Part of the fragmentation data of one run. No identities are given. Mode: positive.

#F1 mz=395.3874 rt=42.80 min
Ion m/z	95.116	107.087	121.114	123.110	125.156	135.133	137.164	149.136	153.189	163.212	185.163	193.229	205.255	209.075	219.209	233.193	239.253	247.120	249.309	251.203	253.251	275.290	284.319	289.339	319.350	321.337	325.387	333.393	335.388	339.184	353.354	359.387	376.280	377.394	378.371
int	0.07	0.02	0.03	0.11	0.09	0.02	0.06	0.16	0.05	0.09	0.02	0.04	0.05	0.02	0.02	0.10	0.03	0.02	0.02	0.03	0.02	0.05	0.04	0.02	0.05	0.02	0.02	0.02	0.03	0.10	0.04	0.42	0.02	1.00	0.11

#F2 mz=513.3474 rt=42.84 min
Ion m/z	345.161	401.223	457.285	513.348
int	0.01	0.17	1.00	0.22

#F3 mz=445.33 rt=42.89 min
Ion m/z	97.100	105.033	109.101	111.116	123.116	132.138	139.148	149.023	149.059	193.085	207.102	231.139	314.341	333.276	377.319	389.190	427.356
int	0.02	0.04	0.02	0.01	0.01	1.00	0.01	0.12	0.04	0.07	0.01	0.01	0.43	0.08	0.01	0.03	0.04

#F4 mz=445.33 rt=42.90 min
Ion m/z	85.108	99.096	123.135	132.103	139.121	141.100	149.091	167.114	189.238	193.177	203.105	205.232	207.212	249.200	263.256	277.319	287.211	289.205	305.273	307.183	314.369	319.318	323.313	329.381	333.290	347.353	363.387	377.444	387.429	389.236	399.415	403.402	409.437	427.364	428.426	429.138
int	0.08	0.08	0.02	0.86	0.53	0.31	0.09	0.02	0.05	0.07	0.03	0.03	0.05	0.02	0.03	0.05	0.27	0.34	0.13	0.49	1.00	0.02	0.03	0.02	0.19	0.02	0.06	0.07	0.02	0.13	0.03	0.02	0.05	0.64	0.07	0.16

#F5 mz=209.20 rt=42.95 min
Ion m/z	149.049	151.147	163.170	166.981	181.215	189.957	191.091
int	0.83	0.03	0.04	0.55	0.04	0.04	1.00

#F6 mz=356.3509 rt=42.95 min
Ion m/z	100.112	285.299	296.330	298.345	300.325	326.341	328.319	338.347	338.376	339.325	356.353
int	0.01	0.01	0.01	0.01	0.02	0.15	0.01	0.03	0.03	0.04	1.00

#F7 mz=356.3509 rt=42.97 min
Ion m/z	171.214	300.372	310.387	326.397	338.345	339.407
int	0.05	0.19	0.10	0.62	0.66	1.00

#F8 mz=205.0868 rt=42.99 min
Ion m/z	115.097	149.060	149.133	169.958	185.999	205.086
int	0.27	0.31	0.52	0.30	0.26	1.00

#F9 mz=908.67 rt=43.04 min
Ion m/z	199.162	227.163	255.193	283.020	287.086	387.229	487.368	515.333	559.457	603.551	627.532	647.526	648.539	649.551	667.558	891.068	891.695
int	0.01	0.76	1.00	0.12	0.01	0.01	0.04	0.04	0.02	0.02	0.03	0.02	0.09	0.30	0.01	0.06	0.19

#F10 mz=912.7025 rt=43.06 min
Ion m/z	95.085	199.169	227.200	255.232	283.018	283.263
int	0.02	0.03	0.96	1.00	0.04	0.03

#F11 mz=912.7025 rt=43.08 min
Ion m/z	199.234	227.197	255.220	256.164	271.291	283.136	299.256	359.241	387.308	630.614	650.631	651.712	652.583	894.774	895.739	912.705
int	0.01	0.74	1.00	0.02	0.03	0.08	0.03	0.04	0.04	0.01	0.03	0.03	0.10	0.03	0.08	0.02

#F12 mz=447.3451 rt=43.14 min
Ion m/z	83.064	85.098	99.080	132.152	141.093	148.990	167.023	286.934	288.173	289.115	293.137	307.149	307.800	321.301	363.399	389.349	391.241	401.442	411.288	429.442	431.139
int	0.06	0.27	0.11	0.01	0.53	0.08	0.08	0.01	0.04	0.50	0.02	1.00	0.02	0.01	0.01	0.02	0.05	0.01	0.01	0.17	0.01

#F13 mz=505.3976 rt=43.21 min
Ion m/z	123.164	183.199	209.233	235.203	237.217	239.255	245.277	263.295	265.267	279.348	305.304	311.171	349.398	361.414	363.358	373.384	375.220	377.388	379.319	389.437	407.243	417.472	429.479	431.496	445.474	447.343	448.759	449.426	458.849	459.753	460.506	469.477	487.503	488.507	496.761	497.461
int	0.02	0.02	0.03	0.03	0.02	0.02	0.02	0.02	0.02	0.04	0.02	0.02	0.02	0.02	0.02	0.02	0.02	0.04	0.02	0.02	0.02	0.03	0.02	0.05	0.05	0.08	0.05	0.17	0.02	0.04	0.02	0.07	1.00	0.07	0.03	0.02

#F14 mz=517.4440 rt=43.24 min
Ion m/z	251.271	363.328	405.328	406.246	445.409	499.526	502.450
int	0.02	0.15	1.00	0.02	0.04	0.01	0.13

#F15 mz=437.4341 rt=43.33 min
Ion m/z	95.085	97.101	99.080	107.085	109.101	111.116	113.096	121.100	123.116	125.132	127.111	135.117	137.132	149.132	151.148	163.147	165.163	167.068	167.143	169.158	177.163	179.179	191.179	193.195	205.194	207.210	211.205	225.220	233.226	253.251	295.298	325.098	351.363	381.159	381.291	392.388
int	0.51	0.68	0.08	0.07	0.96	0.77	0.07	0.09	0.87	0.28	0.18	0.12	0.56	0.21	1.00	0.06	0.25	0.09	0.07	0.07	0.07	0.14	0.18	0.12	0.06	0.06	0.08	0.07	0.07	0.06	0.07	0.09	0.06	0.37	0.15	0.38

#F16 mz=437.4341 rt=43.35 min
Ion m/z	95.131	97.106	109.074	111.152	123.119	125.158	127.137	137.164	139.180	151.125	163.129	165.208	167.131	193.237	207.248	211.255	221.250	225.195	233.234	275.326	279.279	293.287	295.339	309.371	321.326	349.428	363.429	378.678	379.403	381.209	391.407	392.387	393.467	401.457	419.441	420.507
int	0.08	0.06	0.11	0.06	0.13	0.07	0.02	0.07	0.06	0.28	0.02	0.09	0.04	0.07	0.04	0.02	0.02	0.03	0.05	0.03	0.02	0.07	0.06	0.07	0.04	0.03	0.03	0.02	0.04	0.15	0.09	0.36	0.12	0.19	1.00	0.03

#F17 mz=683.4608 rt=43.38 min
Ion m/z	309.332	353.350	371.420	381.276	396.821	453.524	477.488	509.518	529.483	533.709	571.484	603.007	619.733	620.621	623.663	625.762	638.563	639.770	651.575	666.258
int	0.04	0.01	0.01	0.01	0.01	0.01	0.02	0.01	0.01	0.01	0.02	0.01	0.01	0.01	0.01	0.02	0.03	0.01	0.01	1.00

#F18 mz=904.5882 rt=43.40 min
Ion m/z	287.127	301.186	377.365	463.420	477.167	510.550	534.540	549.384	551.217	564.190	589.420	599.639	604.252	607.622	623.678	627.655	643.631	644.671	645.635	657.614	680.680	774.489	804.751	809.795	813.554	816.838	817.738	818.660	845.714	850.395	853.865	869.615	872.856	881.780	886.686	887.714
int	0.13	0.15	0.13	0.14	0.11	0.11	0.17	0.15	0.16	0.11	0.12	0.11	0.13	0.16	0.17	0.16	0.29	0.11	0.81	0.12	0.12	0.33	0.11	0.15	0.22	0.12	0.29	0.20	0.23	0.18	0.12	0.11	0.15	0.11	0.75	1.00

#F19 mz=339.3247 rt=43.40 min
Ion m/z	93.070	95.085	97.101	107.085	109.101	111.080	111.117	114.089	121.101	123.116	125.035	125.095	125.132	135.117	149.132	151.147	163.148	167.143	177.000	211.212	218.935	247.241	265.250	283.165	284.790	303.306	304.308	321.313
int	0.14	0.74	1.00	0.23	0.63	0.15	0.51	0.08	0.47	0.23	0.07	0.14	0.18	0.59	0.27	0.10	0.18	0.11	0.08	0.09	0.09	0.14	0.20	0.08	0.07	0.12	0.13	0.14

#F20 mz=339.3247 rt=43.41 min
Ion m/z	83.053	121.164	124.040	125.100	127.153	139.185	149.193	151.094	153.172	155.103	157.199	165.128	167.099	179.118	181.148	193.199	195.195	209.213	213.175	225.284	227.259	237.244	239.285	241.255	251.203	255.225	265.244	267.325	269.295	279.241	283.233	293.307	303.339	304.331	321.304	322.387
int	0.02	0.02	0.01	0.02	0.01	0.02	0.03	0.02	0.03	0.01	0.02	0.02	0.02	0.03	0.02	0.02	0.01	0.02	0.05	0.02	0.06	0.01	0.01	0.07	0.02	0.08	0.09	0.01	0.04	0.02	0.08	0.03	0.22	0.09	1.00	0.15

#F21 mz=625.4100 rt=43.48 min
Ion m/z	195.040	201.068	203.196	215.065	231.077	251.127	269.270	297.344	313.232	339.339	341.124	343.307	377.457	387.228	393.368	411.391	413.396	425.507	503.376	512.144	513.312	515.385	517.371	533.353	544.560	562.495	567.481	568.431	569.374	580.605	607.449	608.487
int	0.01	0.06	0.02	0.02	0.02	0.09	0.05	0.01	0.01	0.51	0.09	0.02	0.01	0.03	0.02	0.07	0.01	0.01	0.09	0.01	0.04	0.29	0.34	0.46	0.01	0.03	0.01	0.05	0.29	0.01	1.00	0.06

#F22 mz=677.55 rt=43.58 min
Ion m/z	124.999	184.073	185.076	186.077
int	0.04	1.00	0.30	0.12

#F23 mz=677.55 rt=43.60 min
Ion m/z	184.065	185.049	186.064	619.492	621.437	659.598
int	1.00	0.31	0.16	0.01	0.04	0.20

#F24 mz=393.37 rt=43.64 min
Ion m/z	95.085	97.101	109.101	111.116	113.059	123.117	125.132	137.096	137.132	141.091	151.148	155.106	165.127	165.164	179.143	179.179	183.138	189.163	193.158	193.195	197.153	207.174	221.190	225.184	235.205	239.200	249.221	263.237	267.231	291.267	309.279	347.366	357.351	375.361	376.259	393.370
int	0.24	0.19	0.38	0.22	0.15	0.36	0.08	0.08	0.41	0.16	0.23	0.10	0.14	0.18	0.10	0.17	0.47	0.07	0.09	0.08	0.11	0.11	0.10	0.12	0.07	0.08	0.11	0.10	0.11	0.11	0.09	0.08	0.11	0.45	0.11	1.00

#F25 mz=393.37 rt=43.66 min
Ion m/z	109.136	111.130	113.141	125.140	151.188	155.157	167.153	177.215	179.185	183.208	189.228	205.173	207.260	221.280	225.245	247.288	253.220	263.277	267.317	277.226	279.264	280.205	281.291	295.310	305.371	309.369	319.263	323.390	335.376	337.331	347.361	349.233	363.450	375.365	376.269	377.066
int	0.04	0.03	0.03	0.02	0.11	0.02	0.02	0.03	0.03	0.06	0.02	0.02	0.04	0.05	0.06	0.03	0.10	0.07	0.07	0.02	0.03	0.03	0.09	0.08	0.03	0.14	0.02	0.04	0.03	0.08	0.09	0.05	0.02	1.00	0.36	0.03

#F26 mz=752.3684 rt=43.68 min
Ion m/z	184.068	281.317	284.757	341.371	392.257	477.663	486.344	497.410	498.471	500.466	501.419	507.475	531.352	608.895	611.555	615.365	622.301	631.900	636.769	648.331	660.551	663.678	665.559	678.671	679.637	689.479	692.768	693.589	694.445	695.389	711.660	717.732	734.694	735.604	740.466	741.366
int	1.00	0.02	0.04	0.04	0.04	0.02	0.02	0.04	0.05	0.02	0.03	0.02	0.02	0.03	0.05	0.03	0.03	0.02	0.02	0.03	0.04	0.02	0.04	0.03	0.05	0.04	0.02	0.04	0.03	0.02	0.03	0.09	0.16	0.06	0.03	0.02

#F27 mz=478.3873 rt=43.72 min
Ion m/z	242.305	404.347	406.496	419.354	420.514	422.717	423.444	431.450	433.282	434.040	459.501	460.449	461.432	462.445
int	0.02	0.03	0.04	0.01	0.02	0.03	0.01	0.01	1.00	0.02	0.01	0.21	0.07	0.09

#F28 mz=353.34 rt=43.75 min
Ion m/z	93.071	95.085	97.101	107.085	109.101	111.081	111.117	115.076	121.100	123.117	125.096	125.132	135.117	137.132	149.132	151.147	163.148	165.162	167.143	177.163	191.179	198.184	205.195	219.211	239.088	251.241	253.254	285.278	293.286	295.299	311.295	317.320	318.322	335.330	336.334	353.335
int	0.01	0.11	0.09	0.02	0.11	0.02	0.07	0.01	0.02	0.07	0.02	0.02	0.05	0.05	0.06	0.04	0.03	0.02	0.01	0.02	0.03	0.01	0.01	0.01	0.01	0.01	0.01	0.08	0.01	0.02	0.02	0.08	0.04	0.31	0.05	1.00

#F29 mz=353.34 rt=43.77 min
Ion m/z	84.998	111.112	121.074	135.085	137.113	151.150	163.154	177.148	191.185	207.238	223.217	225.226	233.020	241.205	253.212	267.312	269.315	277.334	279.324	283.311	291.363	293.239	295.307	303.348	307.321	309.261	311.311	317.373	318.365	321.389	335.352	336.325
int	0.02	0.07	0.04	0.05	0.04	0.04	0.06	0.06	0.05	0.04	0.02	0.02	0.02	0.10	0.02	0.03	0.05	0.03	0.04	0.06	0.02	0.03	0.10	0.05	0.04	0.05	0.18	0.42	0.12	0.12	1.00	0.31

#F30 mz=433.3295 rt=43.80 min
Ion m/z	85.106	99.086	127.124	137.093	141.087	149.009	167.181	195.063	205.170	223.187	265.328	275.073	279.025	289.082	293.143	307.221	321.151	335.305	349.353	363.341	377.246	388.154	415.421	416.285
int	0.42	0.18	0.65	0.02	0.80	0.33	0.02	0.06	0.02	0.02	0.01	0.86	0.02	1.00	0.27	0.29	0.04	0.03	0.02	0.01	0.02	0.02	0.15	0.03

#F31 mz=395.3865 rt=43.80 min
Ion m/z	95.085	97.064	97.101	99.079	107.085	109.101	111.080	111.116	113.096	115.075	121.101	123.116	125.096	125.132	127.112	135.116	137.132	139.111	141.127	149.132	151.148	153.126	163.148	165.163	167.142	177.164	191.179	193.195	205.195	233.226	319.334	337.346	339.267	359.367	377.376	395.387
int	0.36	0.04	0.44	0.04	0.21	1.00	0.11	0.41	0.05	0.09	0.23	0.51	0.34	0.17	0.08	0.17	0.29	0.08	0.04	0.60	0.37	0.04	0.11	0.07	0.09	0.08	0.24	0.05	0.06	0.05	0.08	0.05	0.04	0.11	0.15	0.89

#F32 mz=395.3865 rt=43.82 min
Ion m/z	85.026	95.130	107.092	111.125	121.100	123.119	125.152	127.104	139.152	151.197	153.119	177.163	191.183	193.208	209.258	219.229	233.212	249.270	251.306	255.159	263.270	269.259	293.343	309.367	311.380	335.416	337.364	339.223	349.312	353.419	354.418	359.408	368.420	377.400	378.355
int	0.02	0.09	0.04	0.11	0.03	0.15	0.09	0.04	0.04	0.09	0.07	0.07	0.25	0.05	0.03	0.03	0.09	0.02	0.03	0.03	0.02	0.02	0.03	0.02	0.04	0.02	0.07	0.10	0.02	0.02	0.06	0.49	0.03	1.00	0.05

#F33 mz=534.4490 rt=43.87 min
Ion m/z	111.065	165.197	217.217	238.208	249.097	251.214	269.266	273.174	312.140	404.238	419.347	422.396	423.182	431.861	433.372	446.447	447.422	448.431	452.529	453.519	460.487	461.312	471.370	474.666	476.478	478.365	479.524	487.286	488.480	489.412	492.521	499.530	506.457	516.467	517.417	525.408
int	0.04	0.04	0.03	0.03	0.03	0.03	0.05	0.03	0.03	0.03	0.04	0.07	0.05	0.03	0.03	0.03	0.05	0.04	0.03	0.07	0.05	0.05	0.05	0.08	0.13	0.16	0.08	0.05	0.12	0.09	0.06	0.03	0.07	1.00	0.41	0.05

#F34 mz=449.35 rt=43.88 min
Ion m/z	83.053	85.107	86.117	99.073	109.097	123.105	137.115	139.040	141.115	142.133	151.138	165.212	177.222	191.194	193.237	205.247	207.130	221.224	233.205	289.143	290.154	291.143	307.187	308.247	309.261	323.302	337.250	347.364	375.411	389.357	391.409	393.301	403.667	413.366	431.405	432.373
int	0.04	0.13	0.06	0.10	0.09	0.20	0.07	0.04	0.34	0.23	0.09	0.07	0.03	0.05	0.03	0.03	0.03	0.03	0.03	0.07	0.14	0.25	0.09	0.30	0.33	0.03	0.03	0.03	0.05	0.05	0.09	0.08	0.03	0.15	1.00	0.04

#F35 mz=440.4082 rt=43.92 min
Ion m/z	123.117	184.169	283.263	300.289	340.320	384.346	440.409
int	0.02	0.01	0.11	0.14	0.57	0.02	1.00

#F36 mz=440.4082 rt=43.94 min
Ion m/z	283.299	300.314	301.304	340.348	341.318	384.361	422.446	423.419
int	0.13	0.19	0.01	1.00	0.04	0.10	0.05	0.06

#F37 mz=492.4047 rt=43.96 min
Ion m/z	123.149	138.158	151.190	169.149	255.281	265.321	377.329	393.434	419.440	433.359	435.309	437.258	446.314	448.404	449.341	457.484	461.453	475.433	476.372
int	0.01	0.01	0.01	0.01	0.01	0.01	0.02	0.02	0.01	0.04	0.02	0.11	0.01	1.00	0.02	0.03	0.02	0.36	0.02

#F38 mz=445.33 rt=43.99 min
Ion m/z	95.085	97.101	109.100	111.116	115.125	123.116	132.138	135.080	137.096	137.132	149.023	149.060	157.948	163.147	165.000	177.090	193.086	203.106	217.123	314.341	328.363	333.161	389.223	389.380	425.077	427.355
int	0.01	0.03	0.02	0.01	0.01	0.03	1.00	0.01	0.01	0.02	0.15	0.03	0.01	0.01	0.01	0.02	0.03	0.02	0.02	0.41	0.01	0.05	0.17	0.01	0.01	0.03

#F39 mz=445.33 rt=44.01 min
Ion m/z	83.099	115.065	123.143	132.120	139.069	141.132	148.997	163.066	165.169	167.138	177.207	179.215	189.176	193.079	207.135	273.171	287.070	289.138	291.169	305.284	307.177	313.236	314.327	315.203	319.285	323.365	328.358	333.318	347.279	382.339	387.381	389.316	403.414	409.471	427.371	428.883
int	0.09	0.03	0.03	0.88	0.75	0.41	0.11	0.03	0.05	0.03	0.04	0.03	0.11	0.05	0.03	0.03	0.36	0.56	0.03	0.10	0.48	0.03	1.00	0.03	0.03	0.07	0.06	0.06	0.05	0.03	0.03	0.62	0.03	0.07	0.60	0.40

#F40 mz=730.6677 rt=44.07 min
Ion m/z	107.957	179.040	184.073	185.077	207.997	210.809	284.331	313.025	394.662	404.244	516.351	539.079	546.180	656.220	657.394
int	0.03	0.03	1.00	0.13	0.04	0.04	0.09	0.03	0.03	0.03	0.04	0.03	0.04	0.04	0.04

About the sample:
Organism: Homo sapiens
Mass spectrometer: LTQ Orbitrap Velos
Study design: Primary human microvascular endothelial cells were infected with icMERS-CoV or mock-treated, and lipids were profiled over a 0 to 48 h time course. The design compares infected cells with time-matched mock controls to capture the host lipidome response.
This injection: method: lipidomics, positive mode, HSS T3 column, LTQ Orbitrap Velos; extract: MPLEx chloroform phase (lipids); material: primary human microvascular endothelial cells; time: 36 h; treatment: mock infection
Title: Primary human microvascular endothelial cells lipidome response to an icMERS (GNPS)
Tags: omics, lipidomics, MERS-CoV
